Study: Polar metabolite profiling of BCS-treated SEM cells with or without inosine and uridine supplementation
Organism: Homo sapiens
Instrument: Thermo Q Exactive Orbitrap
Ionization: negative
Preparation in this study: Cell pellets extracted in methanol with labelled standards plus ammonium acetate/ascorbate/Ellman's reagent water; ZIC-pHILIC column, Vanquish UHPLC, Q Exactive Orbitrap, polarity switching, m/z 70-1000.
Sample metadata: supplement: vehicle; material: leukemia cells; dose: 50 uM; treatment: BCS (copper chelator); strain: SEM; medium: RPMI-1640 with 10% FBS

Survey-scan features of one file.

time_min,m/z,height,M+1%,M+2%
7.28,625.950,1.3e5,-,-
7.28,91.022,1.3e5,-,-
7.29,352.041,2.3e5,-,-
7.29,389.054,9.3e4,-,-
7.29,162.014,8.8e4,-,-
7.31,71.014,1.4e6,-,-
7.31,160.026,2.3e5,-,-
7.31,205.160,2.1e5,-,-
7.31,395.008,1.6e5,-,-
7.31,497.023,1.5e5,-,-
7.31,215.978,1.3e5,-,-
7.33,323.043,1.1e6,14,-
7.33,112.989,7.0e5,-,-
7.33,471.205,1.6e5,-,-
7.33,313.017,1.4e5,-,-
7.33,214.986,1.3e5,-,-
7.33,129.032,1.2e5,-,-
7.35,380.052,6.6e5,-,-
7.35,382.052,3.4e5,-,-
7.35,141.021,2.0e5,-,-
7.35,367.988,1.9e5,-,-
7.35,114.021,1.4e5,-,-
7.35,465.069,1.0e5,-,-
7.37,316.036,4.6e5,-,-
7.37,322.047,3.0e5,-,-
7.37,305.032,2.5e5,-,-
7.37,373.078,2.2e5,-,-
7.37,367.033,1.7e5,-,-
7.39,375.998,3.8e5,-,-
7.39,288.041,3.7e5,-,-
7.39,333.027,3.6e5,-,-
7.39,421.043,2.9e5,-,-
7.39,405.085,1.2e5,-,-
7.41,195.812,1.5e6,-,-
7.41,289.037,1.4e6,-,-
7.41,199.806,9.4e5,-,-
7.41,396.971,8.6e5,-,-
7.41,439.148,6.0e5,-,-
7.41,260.992,5.2e5,-,-
7.41,162.042,4.4e5,-,-
